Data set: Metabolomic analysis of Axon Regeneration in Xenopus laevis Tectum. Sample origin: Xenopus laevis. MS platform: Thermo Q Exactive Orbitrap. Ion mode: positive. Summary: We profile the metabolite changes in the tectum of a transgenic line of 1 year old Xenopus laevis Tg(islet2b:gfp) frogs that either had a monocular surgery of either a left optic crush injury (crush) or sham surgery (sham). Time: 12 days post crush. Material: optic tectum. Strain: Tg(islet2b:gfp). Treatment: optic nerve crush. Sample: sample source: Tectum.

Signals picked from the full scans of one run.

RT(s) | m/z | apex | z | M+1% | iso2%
165 | 300.289 | 2.0e5 | - | - | -
165 | 111.092 | 1.9e5 | - | - | -
165 | 153.138 | 1.9e5 | - | - | -
165 | 401.261 | 1.9e5 | - | - | -
165 | 282.190 | 1.9e5 | - | - | -
165 | 303.141 | 1.9e5 | - | - | -
165 | 138.043 | 1.9e5 | - | - | -
165 | 372.258 | 1.9e5 | - | - | -
165 | 522.318 | 1.8e5 | 1 | 25 | 39
165 | 220.205 | 1.8e5 | - | - | -
165 | 525.286 | 1.8e5 | 1 | 28 | -
165 | 258.278 | 1.8e5 | - | - | -
165 | 132.003 | 1.8e5 | - | - | -
165 | 701.391 | 1.8e5 | 1 | 49 | -
165 | 228.232 | 1.8e5 | - | - | -
165 | 319.114 | 1.8e5 | - | - | -
165 | 613.339 | 1.8e5 | - | - | -
165 | 340.393 | 1.7e5 | - | - | -
165 | 745.417 | 1.7e5 | 1 | 33 | -
165 | 296.294 | 1.6e5 | - | - | -
165 | 296.242 | 1.6e5 | - | - | -
165 | 553.312 | 1.6e5 | - | - | -
165 | 641.364 | 1.6e5 | - | - | -
165 | 215.125 | 1.6e5 | - | - | -
165 | 91.054 | 1.6e5 | - | - | -
165 | 268.211 | 1.6e5 | - | - | -
165 | 340.320 | 1.6e5 | - | - | -
165 | 155.144 | 1.5e5 | - | - | -
165 | 198.097 | 1.5e5 | - | - | -
165 | 338.260 | 1.5e5 | - | - | -
165 | 208.117 | 1.5e5 | - | - | -
165 | 587.273 | 1.5e5 | - | - | -
165 | 200.237 | 1.5e5 | - | - | -
165 | 416.284 | 1.4e5 | - | - | -
165 | 698.422 | 1.4e5 | 1 | 40 | 32
165 | 114.128 | 1.4e5 | - | - | -
165 | 276.268 | 1.4e5 | - | - | -
165 | 222.169 | 1.4e5 | - | - | -
165 | 285.327 | 1.4e5 | - | - | -
165 | 657.364 | 1.4e5 | - | - | -
165 | 119.084 | 1.4e5 | - | - | -
165 | 119.118 | 1.4e5 | - | - | -
165 | 206.190 | 1.4e5 | - | - | -
165 | 214.252 | 1.4e5 | - | - | -
165 | 444.330 | 1.3e5 | - | - | -
165 | 97.076 | 1.3e5 | - | - | -
165 | 474.289 | 1.3e5 | - | - | -
165 | 250.201 | 1.3e5 | - | - | -
165 | 127.123 | 1.3e5 | - | - | -
165 | 752.513 | 1.3e5 | 1 | 68 | -
165 | 518.316 | 1.3e5 | - | - | -
165 | 313.198 | 1.3e5 | - | - | -
165 | 155.117 | 1.3e5 | - | - | -
165 | 631.299 | 1.3e5 | - | - | -
165 | 193.133 | 1.3e5 | - | - | -
165 | 342.211 | 1.3e5 | - | - | -
165 | 302.283 | 1.2e5 | - | - | -
165 | 87.092 | 1.2e5 | - | - | -
165 | 330.199 | 1.2e5 | - | - | -
165 | 251.185 | 1.2e5 | - | - | -
165 | 144.982 | 1.2e5 | - | - | -
165 | 685.390 | 1.2e5 | - | - | -
165 | 893.469 | 1.2e5 | - | - | -
165 | 493.312 | 1.2e5 | - | - | -
165 | 87.164 | 1.1e5 | - | - | -
165 | 129.138 | 1.1e5 | - | - | -
165 | 82.053 | 1.1e5 | - | - | -
165 | 358.346 | 1.1e5 | - | - | -
165 | 742.448 | 1.1e5 | - | - | -
165 | 336.273 | 1.1e5 | - | - | -
165 | 386.237 | 1.1e5 | - | - | -
165 | 402.372 | 1.1e5 | - | - | -
165 | 124.087 | 1.0e5 | - | - | -
165 | 404.315 | 1.0e5 | - | - | -
165 | 180.059 | 1.0e5 | - | - | -
165 | 675.325 | 1.0e5 | - | - | -
165 | 460.310 | 1.0e5 | - | - | -
165 | 97.040 | 1.0e5 | - | - | -
165 | 140.068 | 1.0e5 | - | - | -
165 | 509.286 | 1.0e5 | - | - | -
165 | 368.351 | 1.0e5 | - | - | -
165 | 158.154 | 9.8e4 | - | - | -
165 | 371.091 | 9.7e4 | - | - | -
165 | 796.539 | 9.6e4 | - | - | -
165 | 376.283 | 9.4e4 | - | - | -
165 | 121.974 | 9.4e4 | - | - | -
165 | 378.241 | 9.3e4 | - | - | -
165 | 430.263 | 9.2e4 | - | - | -
165 | 402.299 | 9.0e4 | - | - | -
165 | 177.088 | 8.9e4 | - | - | -
165 | 71.082 | 8.8e4 | - | - | -
165 | 188.164 | 8.8e4 | - | - | -
165 | 176.999 | 8.6e4 | - | - | -
165 | 856.544 | 8.5e4 | - | - | -
165 | 372.325 | 8.5e4 | - | - | -
165 | 226.158 | 8.4e4 | - | - | -
165 | 160.133 | 8.4e4 | - | - | -
165 | 310.221 | 8.3e4 | - | - | -
165 | 452.266 | 8.2e4 | - | - | -
170 | 344.227 | 1.2e6 | 1 | 13 | -
